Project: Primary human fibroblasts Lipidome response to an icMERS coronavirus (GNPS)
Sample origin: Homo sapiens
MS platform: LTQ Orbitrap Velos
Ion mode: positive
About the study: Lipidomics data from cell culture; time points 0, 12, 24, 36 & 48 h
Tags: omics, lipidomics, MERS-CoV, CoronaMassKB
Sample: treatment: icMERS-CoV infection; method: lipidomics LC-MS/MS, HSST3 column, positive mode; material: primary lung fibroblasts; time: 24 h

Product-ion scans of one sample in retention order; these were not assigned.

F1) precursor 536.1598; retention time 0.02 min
No.,m/z,Relative intensity
1,415.0351,470
2,359.0272,169
3,344.9750,194
4,341.0165,84
5,299.0608,999
6,281.0502,607
7,223.0627,114
8,221.0834,102
9,167.0548,158
10,149.0443,525

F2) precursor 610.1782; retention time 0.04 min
No.,m/z,Relative intensity
1,418.9941,70
2,415.0350,103
3,400.9833,104
4,355.0685,999
5,299.0608,221
6,285.0087,279
7,281.0503,132
8,239.0939,157
9,221.0833,248
10,149.0443,158

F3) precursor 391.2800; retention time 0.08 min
No.,m/z,Relative intensity
1,374.2270,34
2,373.3458,153
3,347.2887,37
4,307.2552,30
5,279.1275,999
6,260.9949,321
7,167.0428,134
8,148.9561,905
9,113.1248,260
10,71.1050,68

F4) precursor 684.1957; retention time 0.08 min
No.,m/z,Relative intensity
1,429.0874,368
2,359.0273,999
3,355.0686,629
4,341.0168,553
5,299.0609,163
6,285.0086,178
7,239.0939,213
8,225.0420,282
9,221.0835,338
10,149.0443,278

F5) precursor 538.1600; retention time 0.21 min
No.,m/z,Relative intensity
1,417.0334,736
2,361.0248,201
3,346.9731,253
4,301.0581,999
5,300.0615,318
6,299.0609,766
7,283.0476,561
8,281.0504,457
9,167.0548,216
10,149.0444,749

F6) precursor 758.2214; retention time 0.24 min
No.,m/z,Relative intensity
1,415.0354,493
2,359.0276,644
3,355.0688,394
4,341.0167,347
5,299.0609,999
6,281.0502,567
7,239.0939,239
8,225.0422,299
9,221.0835,368
10,149.0444,594

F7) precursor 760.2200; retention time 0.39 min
No.,m/z,Relative intensity
1,431.0843,369
2,417.0341,486
3,415.0345,370
4,359.0272,421
5,355.0695,408
6,301.0572,466
7,299.0608,999
8,281.0502,529
9,221.0837,446
10,149.0443,657

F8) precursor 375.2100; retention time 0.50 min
No.,m/z,Relative intensity
1,358.9258,211
2,357.2165,999
3,334.1308,86
4,331.1628,157
5,329.3398,412
6,317.3244,103
7,315.0490,243
8,261.1399,86
9,203.2307,125
10,189.2035,106

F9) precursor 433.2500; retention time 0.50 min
No.,m/z,Relative intensity
1,322.9144,34
2,320.9187,43
3,212.9457,34
4,210.9492,292
5,208.9523,192
6,98.9839,999

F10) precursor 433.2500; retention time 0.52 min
No.,m/z,Relative intensity
1,416.3403,111
2,415.3081,134
3,324.0146,60
4,322.9554,827
5,321.9923,154
6,320.9465,999
7,320.1345,51
8,319.0261,142
9,210.9127,133
10,209.0057,105

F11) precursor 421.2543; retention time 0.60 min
No.,m/z,Relative intensity
1,415.7491,174
2,404.2016,215
3,403.2758,999
4,384.9503,185
5,377.2586,105
6,363.3396,114
7,361.2046,299
8,337.2261,106
9,334.3659,107
10,276.1772,103

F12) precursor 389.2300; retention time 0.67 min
No.,m/z,Relative intensity
1,380.0746,157
2,372.2375,351
3,371.2445,999
4,353.2099,225
5,345.1047,119
6,344.2800,120
7,329.0736,282
8,326.1692,100
9,279.2101,156
10,257.1260,102

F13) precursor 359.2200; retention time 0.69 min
No.,m/z,Relative intensity
1,342.2253,440
2,341.2574,999
3,331.3575,145
4,323.2331,206
5,315.1281,373
6,313.1634,251
7,311.1598,165
8,305.6834,139
9,299.3348,400
10,251.1923,455

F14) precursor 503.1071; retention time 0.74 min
No.,m/z,Relative intensity
1,486.2424,301
2,485.2207,501
3,459.2949,128
4,443.0107,186
5,415.1343,496
6,391.1271,116
7,341.0651,162
8,299.0863,150
9,281.0571,999
10,221.0883,330

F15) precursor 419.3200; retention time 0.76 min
No.,m/z,Relative intensity
1,401.2505,933
2,384.4000,210
3,375.1208,269
4,363.1537,224
5,359.0588,204
6,356.2268,200
7,345.1843,287
8,293.1952,421
9,275.2213,999
10,127.0724,585

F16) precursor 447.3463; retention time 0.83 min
No.,m/z,Relative intensity
1,431.1460,999
2,430.1571,135
3,429.2824,258
4,403.1561,49
5,384.0800,51
6,371.2331,48
7,317.0990,58
8,307.2592,170
9,289.2302,282
10,141.0706,81

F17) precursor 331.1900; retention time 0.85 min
No.,m/z,Relative intensity
1,314.2564,198
2,313.1647,999
3,303.2454,244
4,287.1027,220
5,273.2466,254
6,268.1586,168
7,255.0707,581
8,254.2188,260
9,252.9726,746
10,136.9949,167

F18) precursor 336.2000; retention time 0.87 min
No.,m/z,Relative intensity
1,319.2271,923
2,318.2072,999
3,301.2223,459
4,300.2501,134
5,292.1118,105
6,278.2846,118
7,276.1701,152
8,273.3421,114
9,264.7436,94
10,113.1164,116

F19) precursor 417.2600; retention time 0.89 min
No.,m/z,Relative intensity
1,401.1511,149
2,400.1853,540
3,399.2785,999
4,381.3092,132
5,372.4305,189
6,359.0717,162
7,357.1862,188
8,331.2549,138
9,297.1560,142
10,211.1383,147

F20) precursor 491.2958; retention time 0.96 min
No.,m/z,Relative intensity
1,474.3787,482
2,473.2671,999
3,447.3208,292
4,433.3411,177
5,431.3625,449
6,429.0855,144
7,417.2725,173
8,403.1260,172
9,395.1287,121
10,329.2703,126

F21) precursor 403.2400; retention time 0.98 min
No.,m/z,Relative intensity
1,394.1188,92
2,386.2076,318
3,385.2162,999
4,367.3425,232
5,361.1046,93
6,345.0857,137
7,343.0785,125
8,329.2088,122
9,321.7587,99
10,271.0953,95

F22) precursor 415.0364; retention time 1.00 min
No.,m/z,Relative intensity
1,406.2677,185
2,398.2787,184
3,397.2388,999
4,369.2613,191
5,355.1284,837
6,328.0771,164
7,327.1680,475
8,325.1101,183
9,283.2144,199
10,255.2498,218

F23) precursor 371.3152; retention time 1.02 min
No.,m/z,Relative intensity
1,355.1198,494
2,354.0426,142
3,353.2080,310
4,327.2310,69
5,311.1113,136
6,283.0260,85
7,259.1230,999
8,241.1269,188
9,147.0596,150
10,129.0580,166

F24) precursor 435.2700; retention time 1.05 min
No.,m/z,Relative intensity
1,260.9728,30
2,240.9937,31
3,212.9457,106
4,210.9488,362
5,208.9523,95
6,146.8848,34
7,138.0266,37
8,128.0742,34
9,121.0685,30
10,98.9839,999

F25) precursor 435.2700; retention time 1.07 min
No.,m/z,Relative intensity
1,418.3213,132
2,417.3531,579
3,390.2797,103
4,375.0354,188
5,347.7249,115
6,325.0471,338
7,323.0060,999
8,320.9409,459
9,211.0037,122
10,209.0814,101

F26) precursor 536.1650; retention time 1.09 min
No.,m/z,Relative intensity
1,415.0352,460
2,359.0273,166
3,344.9752,200
4,341.0168,80
5,299.0609,999
6,281.0503,582
7,223.0628,103
8,221.0835,101
9,167.0549,151
10,149.0444,515

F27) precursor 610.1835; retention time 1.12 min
No.,m/z,Relative intensity
1,418.9936,71
2,415.0353,100
3,400.9836,103
4,355.0686,999
5,299.0607,210
6,285.0087,259
7,281.0503,118
8,239.0940,151
9,221.0834,257
10,149.0443,168

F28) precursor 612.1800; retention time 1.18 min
No.,m/z,Relative intensity
1,357.0665,999
2,356.0692,372
3,355.0684,625
4,301.0582,355
5,299.0609,417
6,287.0058,728
7,285.0089,761
8,239.0940,379
9,221.0835,556
10,149.0443,659

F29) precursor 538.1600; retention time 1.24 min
No.,m/z,Relative intensity
1,417.0334,855
2,346.9731,294
3,301.0578,999
4,300.0612,363
5,299.0608,814
6,283.0475,517
7,282.0507,216
8,281.0502,482
9,167.0548,230
10,149.0443,731

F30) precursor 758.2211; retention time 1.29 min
No.,m/z,Relative intensity
1,415.0357,534
2,359.0276,734
3,355.0687,471
4,341.0166,383
5,299.0608,999
6,281.0502,629
7,239.0941,250
8,225.0421,335
9,221.0835,363
10,149.0444,649

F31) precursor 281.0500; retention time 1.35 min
No.,m/z,Relative intensity
1,281.0499,999
2,263.1623,28
3,263.1259,38
4,254.9415,30
5,245.1516,28
6,235.1309,33
7,212.9355,50
8,193.1202,30
9,123.0802,35
10,111.0443,32

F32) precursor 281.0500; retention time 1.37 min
No.,m/z,Relative intensity
1,264.0139,68
2,263.2869,999
3,237.1537,178
4,235.2586,128
5,221.1593,96
6,217.2217,58
7,207.1142,80
8,203.2372,59
9,151.0984,62
10,137.1557,93

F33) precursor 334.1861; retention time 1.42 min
No.,m/z,Relative intensity
1,317.2344,999
2,316.3043,234
3,289.2577,161
4,271.3115,105
5,185.2347,130
6,171.1635,405
7,169.1390,130
8,113.0257,158
9,109.1170,214
10,101.0999,130

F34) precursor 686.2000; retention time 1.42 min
No.,m/z,Relative intensity
1,431.0865,449
2,361.0257,999
3,360.0279,499
4,359.0276,852
5,357.0667,659
6,355.0691,565
7,343.0151,554
8,225.0424,487
9,221.0839,511
10,149.0445,496

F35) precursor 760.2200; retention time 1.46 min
No.,m/z,Relative intensity
1,417.0331,521
2,361.0249,394
3,359.0276,495
4,357.0655,395
5,301.0583,556
6,300.0622,394
7,299.0609,999
8,281.0502,539
9,221.0834,477
10,149.0443,716

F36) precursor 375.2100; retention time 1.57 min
No.,m/z,Relative intensity
1,358.1882,464
2,357.1055,999
3,345.1538,156
4,340.1331,131
5,332.1963,200
6,329.2744,170
7,315.0346,370
8,313.1318,192
9,273.0610,168
10,259.1577,202

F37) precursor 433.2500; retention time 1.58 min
No.,m/z,Relative intensity
1,322.9150,49
2,320.9175,57
3,212.9456,34
4,210.9493,294
5,208.9524,212
6,98.9839,999

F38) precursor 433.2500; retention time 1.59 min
No.,m/z,Relative intensity
1,416.2770,330
2,415.2162,309
3,388.8382,112
4,371.0706,90
5,345.2231,104
6,322.9620,925
7,321.9441,110
8,320.8739,999
9,318.9976,153
10,210.9633,107

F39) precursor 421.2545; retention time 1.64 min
No.,m/z,Relative intensity
1,404.2592,275
2,403.2633,999
3,378.0125,159
4,377.1409,138
5,376.3158,109
6,363.2238,103
7,361.1298,331
8,358.7030,152
9,337.0546,109
10,331.0735,122

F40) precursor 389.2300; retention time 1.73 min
No.,m/z,Relative intensity
1,380.6706,123
2,372.2721,832
3,371.2046,999
4,346.0259,177
5,345.2067,79
6,331.0322,191
7,317.1602,114
8,298.9805,140
9,279.1472,116
10,195.1218,84

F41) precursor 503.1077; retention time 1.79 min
No.,m/z,Relative intensity
1,484.7159,160
2,459.7065,106
3,458.8674,118
4,445.2987,92
5,443.0971,106
6,415.1941,470
7,371.2666,68
8,341.0941,152
9,281.0432,999
10,221.1721,202

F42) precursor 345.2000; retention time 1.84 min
No.,m/z,Relative intensity
1,328.2462,388
2,327.1398,999
3,310.0165,142
4,301.3735,220
5,300.2243,105
6,284.9895,133
7,271.1250,437
8,197.1311,271
9,182.8777,142
10,123.1307,140

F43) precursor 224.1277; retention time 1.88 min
No.,m/z,Relative intensity
1,208.1370,179
2,207.1250,257
3,206.1790,999
4,188.2141,188
5,183.0795,95
6,178.2206,188
7,177.1053,180
8,169.1135,78
9,165.1107,215
10,77.0861,87

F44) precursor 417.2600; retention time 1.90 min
No.,m/z,Relative intensity
1,417.2589,338
2,400.2075,429
3,399.1986,999
4,382.4191,154
5,381.3597,207
6,374.0152,163
7,372.9545,373
8,357.1765,580
9,345.1534,119
10,329.0914,208

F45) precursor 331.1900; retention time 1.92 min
No.,m/z,Relative intensity
1,314.3190,992
2,313.1235,999
3,286.9161,188
4,273.2651,213
5,271.2934,120
6,261.7977,196
7,255.0366,196
8,253.0647,869
9,242.9267,187
10,183.1867,117

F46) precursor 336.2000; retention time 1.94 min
No.,m/z,Relative intensity
1,328.1021,176
2,319.0590,999
3,318.2177,399
4,301.3236,177
5,295.2331,273
6,291.0307,235
7,276.9615,145
8,249.2211,125
9,248.1954,153
10,115.1223,242

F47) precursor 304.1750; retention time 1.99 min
No.,m/z,Relative intensity
1,287.2063,999
2,286.2103,777
3,276.1113,134
4,269.1948,200
5,241.1296,91
6,230.0205,104
7,206.1438,97
8,199.2399,100
9,195.0995,77
10,169.1343,136

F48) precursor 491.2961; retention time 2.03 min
No.,m/z,Relative intensity
1,474.3329,469
2,473.2582,999
3,447.1325,201
4,431.2560,372
5,428.2493,112
6,417.3681,137
7,403.3766,118
8,393.1524,118
9,387.1778,158
10,319.2479,142

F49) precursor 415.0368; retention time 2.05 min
No.,m/z,Relative intensity
1,398.1523,261
2,397.1702,999
3,380.3276,114
4,371.1648,208
5,370.3666,119
6,357.2075,151
7,355.1554,302
8,341.1434,116
9,327.1254,265
10,283.2161,210

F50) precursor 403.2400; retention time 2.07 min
No.,m/z,Relative intensity
1,394.1917,92
2,386.2196,740
3,385.1461,999
4,367.2987,131
5,346.2258,103
6,344.0614,126
7,343.1646,147
8,340.1684,122
9,329.2250,155
10,183.0728,98

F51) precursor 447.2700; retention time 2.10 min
No.,m/z,Relative intensity
1,431.1542,999
2,430.1440,95
3,429.0555,138
4,411.4527,32
5,402.3311,44
6,387.0322,79
7,373.1782,32
8,306.9857,57
9,289.1581,122
10,141.0161,84

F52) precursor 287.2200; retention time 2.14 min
No.,m/z,Relative intensity
1,270.2164,289
2,269.2253,410
3,243.1135,55
4,228.1792,71
5,227.2146,182
6,213.2666,87
7,186.9761,38
8,177.1287,999
9,161.0963,68
10,130.0739,36

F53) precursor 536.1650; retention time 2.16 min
No.,m/z,Relative intensity
1,415.0351,440
2,359.0273,171
3,344.9750,211
4,341.0168,80
5,299.0609,999
6,281.0503,608
7,223.0627,91
8,221.0834,101
9,167.0549,148
10,149.0443,495

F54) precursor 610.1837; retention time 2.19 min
No.,m/z,Relative intensity
1,418.9940,71
2,415.0352,94
3,400.9834,101
4,355.0686,999
5,299.0608,209
6,285.0087,272
7,281.0503,129
8,239.0939,161
9,221.0834,249
10,149.0443,161

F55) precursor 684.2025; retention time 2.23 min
No.,m/z,Relative intensity
1,429.0872,388
2,359.0272,999
3,355.0684,563
4,341.0167,509
5,299.0611,159
6,285.0086,195
7,239.0938,184
8,225.0419,284
9,221.0833,308
10,149.0442,279

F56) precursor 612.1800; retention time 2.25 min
No.,m/z,Relative intensity
1,357.0663,999
2,356.0691,395
3,355.0683,660
4,299.0608,412
5,287.0056,698
6,286.0092,366
7,285.0085,977
8,239.0939,407
9,221.0834,578
10,149.0442,755

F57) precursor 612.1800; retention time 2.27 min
No.,m/z,Relative intensity
1,595.1335,82
2,579.1496,113
3,373.0999,52
4,371.1895,25
5,357.0521,999
6,356.0379,365
7,355.0427,576
8,283.0649,25
9,281.0940,34
10,221.0559,35

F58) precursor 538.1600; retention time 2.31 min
No.,m/z,Relative intensity
1,417.0338,822
2,346.9731,272
3,301.0581,999
4,300.0613,371
5,299.0610,879
6,283.0475,614
7,282.0511,227
8,281.0503,512
9,167.0551,242
10,149.0444,808

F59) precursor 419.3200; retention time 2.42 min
No.,m/z,Relative intensity
1,402.2386,161
2,401.3233,621
3,383.4636,137
4,375.1700,121
5,359.1341,122
6,321.0516,360
7,293.2357,180
8,275.2303,999
9,149.0564,181
10,127.0855,390

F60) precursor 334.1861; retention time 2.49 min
No.,m/z,Relative intensity
1,317.1863,999
2,316.1609,707
3,299.1186,443
4,271.1753,206
5,257.1638,453
6,204.2123,248
7,169.1375,352
8,113.1380,184
9,109.1140,290
10,101.1209,310

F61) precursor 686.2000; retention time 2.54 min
No.,m/z,Relative intensity
1,431.0851,419
2,361.0248,999
3,360.0276,495
4,359.0270,969
5,357.0659,716
6,355.0683,602
7,343.0145,434
8,341.0165,518
9,221.0834,472
10,149.0442,557

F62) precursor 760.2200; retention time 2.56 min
No.,m/z,Relative intensity
1,417.0320,318
2,361.0246,487
3,359.0268,488
4,301.0579,367
5,300.0607,291
6,299.0610,827
7,281.0504,426
8,225.0417,352
9,221.0836,332
10,149.0443,999

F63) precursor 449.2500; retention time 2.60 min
No.,m/z,Relative intensity
1,440.9512,199
2,433.1965,194
3,432.2750,413
4,431.2950,999
5,417.2716,125
6,414.2490,97
7,413.2456,166
8,405.3122,146
9,391.2419,133
10,385.1737,101

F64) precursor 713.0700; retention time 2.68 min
No.,m/z,Relative intensity
1,705.0880,67
2,696.5638,174
3,695.6731,999
4,694.6191,315
5,685.3854,74
6,681.3986,105
7,678.4954,73
8,677.5480,136
9,669.5260,114
10,655.4271,89

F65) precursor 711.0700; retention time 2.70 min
No.,m/z,Relative intensity
1,694.4694,519
2,693.5338,999
3,692.6270,267
4,679.3843,126
5,676.5229,131
6,675.5134,131
7,653.8304,63
8,651.3530,58
9,647.0815,66
10,635.4050,60

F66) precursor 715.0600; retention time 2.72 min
No.,m/z,Relative intensity
1,706.8571,168
2,706.0769,180
3,698.3218,332
4,697.4436,999
5,696.4075,354
6,680.5060,301
7,679.5590,180
8,670.4559,201
9,652.5178,154
10,651.5359,178

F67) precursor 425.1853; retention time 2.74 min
No.,m/z,Relative intensity
1,408.2139,78
2,407.2792,400
3,393.3063,100
4,381.3871,79
5,380.3503,56
6,379.4027,80
7,369.2826,43
8,367.1653,999
9,324.2592,70
10,323.2321,67

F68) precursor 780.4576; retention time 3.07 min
No.,m/z,Relative intensity
1,177.1115,205
2,175.0959,62
3,173.0804,74
4,155.0698,229
5,133.0856,999
6,131.0699,104
7,129.0543,62
8,125.0594,82
9,111.0438,166
10,99.0439,226

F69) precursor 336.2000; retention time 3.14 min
No.,m/z,Relative intensity
1,318.1826,313
2,318.1412,239
3,304.1427,999
4,278.1442,332
5,278.0959,260
6,276.1305,334
7,254.0730,370
8,248.1312,520
9,172.0337,719
10,164.1068,269

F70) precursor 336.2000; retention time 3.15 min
No.,m/z,Relative intensity
1,319.2304,671
2,318.2162,999
3,304.2820,426
4,291.2591,198
5,278.2000,189
6,276.2187,552
7,262.1918,207
8,255.0970,858
9,254.1275,517
10,251.1757,187

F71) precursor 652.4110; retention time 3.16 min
No.,m/z,Relative intensity
1,636.0677,33
2,635.4269,999
3,570.0418,134
4,488.0911,76

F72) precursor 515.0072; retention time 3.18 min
No.,m/z,Relative intensity
1,268.9975,533
2,186.9947,999
3,104.9920,360

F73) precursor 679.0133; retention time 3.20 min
No.,m/z,Relative intensity
1,268.9975,661
2,186.9946,999
3,104.9920,368

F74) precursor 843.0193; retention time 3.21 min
No.,m/z,Relative intensity
1,825.7100,69
2,806.1055,29
3,799.0469,48
4,761.1564,599
5,679.9248,40
6,679.0647,999
7,597.1965,40
8,596.5336,32
9,525.6959,27
10,515.1317,252

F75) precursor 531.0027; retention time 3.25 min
No.,m/z,Relative intensity
1,340.8826,123
2,325.1631,122
3,268.9991,125
4,267.1197,100
5,226.9870,999
6,186.9945,205
7,144.9842,120
8,133.0854,260
9,128.9532,989
10,103.0390,91

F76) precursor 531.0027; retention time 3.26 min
No.,m/z,Relative intensity
1,522.9575,450
2,522.2565,90
3,514.3050,186
4,513.4362,389
5,487.0266,999
6,473.0300,368
7,449.1240,156
8,446.8965,92
9,383.2356,82
10,341.2361,82

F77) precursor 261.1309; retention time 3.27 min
No.,m/z,Relative intensity
1,244.8708,132
2,244.1752,449
3,243.0821,999
4,233.1962,139
5,229.1893,216
6,226.2700,162
7,215.1363,117
8,184.1600,149
9,178.9604,278
10,170.1613,149

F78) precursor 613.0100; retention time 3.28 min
No.,m/z,Relative intensity
1,358.0667,898
2,357.0665,999
3,356.0691,755
4,355.0685,359
5,287.0057,340
6,286.0092,334
7,285.0076,285
8,221.0836,304
9,149.0444,399
10,128.9529,400

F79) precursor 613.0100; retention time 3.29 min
No.,m/z,Relative intensity
1,604.9673,106
2,596.2225,123
3,595.2661,148
4,580.2816,71
5,579.4534,74
6,374.2428,61
7,358.0686,527
8,357.1201,999
9,356.1363,683
10,355.1045,394

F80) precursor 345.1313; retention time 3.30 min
No.,m/z,Relative intensity
1,271.0956,615
2,255.1183,296
3,213.1084,205
4,213.0515,265
5,197.0774,535
6,195.0976,141
7,139.0727,208
8,137.0568,430
9,128.9529,999
10,123.0412,569

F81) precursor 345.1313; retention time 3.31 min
No.,m/z,Relative intensity
1,328.2170,678
2,327.1515,241
3,313.1948,94
4,285.1678,112
5,271.0428,999
6,255.1459,83
7,213.1140,305
8,197.0981,221
9,137.0647,76
10,123.0519,97

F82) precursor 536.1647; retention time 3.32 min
No.,m/z,Relative intensity
1,415.0353,456
2,359.0275,149
3,344.9752,202
4,341.0167,86
5,299.0610,999
6,281.0504,587
7,223.0629,97
8,221.0836,105
9,167.0550,140
10,149.0444,490

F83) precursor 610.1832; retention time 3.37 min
No.,m/z,Relative intensity
1,418.9937,77
2,415.0349,105
3,400.9830,98
4,355.0685,999
5,299.0606,213
6,285.0086,266
7,281.0500,123
8,239.0938,158
9,221.0834,255
10,149.0443,174

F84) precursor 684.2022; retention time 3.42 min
No.,m/z,Relative intensity
1,400.9821,136
2,359.0271,999
3,355.0682,308
4,341.0163,470
5,299.0605,233
6,285.0085,355
7,239.0936,212
8,225.0418,383
9,221.0833,338
10,149.0442,431

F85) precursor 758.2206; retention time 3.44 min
No.,m/z,Relative intensity
1,415.0352,572
2,359.0275,754
3,355.0683,499
4,341.0167,382
5,299.0609,999
6,281.0504,652
7,239.0941,272
8,225.0418,335
9,221.0834,475
10,149.0444,670

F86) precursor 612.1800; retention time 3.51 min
No.,m/z,Relative intensity
1,357.0663,999
2,356.0695,421
3,355.0685,669
4,301.0583,159
5,299.0604,180
6,287.0058,221
7,285.0086,245
8,239.0937,212
9,221.0833,330
10,149.0443,275

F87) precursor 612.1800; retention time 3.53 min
No.,m/z,Relative intensity
1,595.1840,87
2,579.2659,80
3,373.1754,71
4,371.2129,41
5,357.0948,999
6,356.1010,448
7,355.0939,651
8,283.0471,44
9,281.1224,49
10,221.1711,47

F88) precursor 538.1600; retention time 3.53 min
No.,m/z,Relative intensity
1,417.0335,792
2,346.9732,285
3,301.0580,999
4,300.0612,397
5,299.0608,814
6,283.0475,592
7,282.0510,250
8,281.0503,559
9,167.0548,249
10,149.0444,839

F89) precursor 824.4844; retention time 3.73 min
No.,m/z,Relative intensity
1,177.1115,129
2,173.0799,67
3,155.0696,234
4,133.0855,999
5,131.0699,121
6,129.0543,106
7,125.0593,119
8,117.0901,67
9,111.0437,282
10,99.0438,379

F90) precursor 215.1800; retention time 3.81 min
No.,m/z,Relative intensity
1,198.0794,158
2,197.1021,237
3,185.1144,210
4,182.1402,311
5,159.0365,134
6,156.0959,999
7,138.1015,637
8,123.0904,204
9,116.0186,269
10,74.0797,839

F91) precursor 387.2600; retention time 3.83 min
No.,m/z,Relative intensity
1,313.1606,143
2,255.1193,999
3,197.0773,95
4,195.0983,347
5,183.0620,688
6,181.0828,352
7,171.1485,418
8,138.0647,96
9,137.0569,83
10,123.0412,234

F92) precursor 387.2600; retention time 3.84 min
No.,m/z,Relative intensity
1,370.2260,86
2,369.1552,75
3,313.1640,153
4,255.0949,471
5,253.1238,39
6,197.0846,29
7,195.0368,150
8,182.9943,136
9,181.0503,84
10,171.1276,999

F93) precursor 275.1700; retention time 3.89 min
No.,m/z,Relative intensity
1,258.1622,999
2,257.2775,312
3,243.2685,28
4,240.1887,234
5,239.1724,31
6,218.2032,25
7,215.2749,38
8,174.1660,28
9,171.1865,25
10,59.0682,640

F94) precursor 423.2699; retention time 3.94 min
No.,m/z,Relative intensity
1,423.2704,419
2,414.7751,999
3,406.2178,90
4,405.2691,377
5,391.2907,141
6,377.3253,55
7,365.2066,76
8,363.2404,134
9,329.1802,72
10,223.1085,54

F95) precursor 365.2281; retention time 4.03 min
No.,m/z,Relative intensity
1,356.6708,181
2,348.1642,512
3,347.2253,999
4,333.1279,319
5,329.1851,240
6,321.1921,126
7,307.1843,246
8,305.1989,410
9,302.1731,158
10,289.2675,133

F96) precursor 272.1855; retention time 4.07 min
No.,m/z,Relative intensity
1,255.1891,999
2,254.2604,101
3,242.2075,58
4,240.1962,39
5,214.2007,25
6,198.0873,39
7,196.9641,28
8,196.1187,654
9,195.1212,228
10,140.1146,24

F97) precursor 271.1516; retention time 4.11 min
No.,m/z,Relative intensity
1,241.1401,39
2,197.0777,21
3,195.0982,997
4,163.0723,999
5,156.1379,21

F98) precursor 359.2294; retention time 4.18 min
No.,m/z,Relative intensity
1,285.1301,270
2,271.1133,271
3,255.1190,109
4,211.0932,642
5,197.0777,642
6,179.0674,158
7,143.1174,525
8,139.0724,139
9,137.0568,446
10,123.0413,999

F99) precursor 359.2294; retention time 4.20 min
No.,m/z,Relative intensity
1,341.3448,86
2,327.2751,46
3,285.2027,110
4,271.1627,179
5,255.2644,47
6,211.1411,83
7,197.1110,58
8,143.1059,999
9,137.0220,59
10,122.9823,52

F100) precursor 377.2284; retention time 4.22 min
No.,m/z,Relative intensity
1,368.8313,999
2,368.1575,176
3,360.2909,534
4,359.2631,796
5,345.1765,921
6,301.9665,205
7,279.3156,316
8,257.1731,325
9,251.1486,546
10,239.2126,407
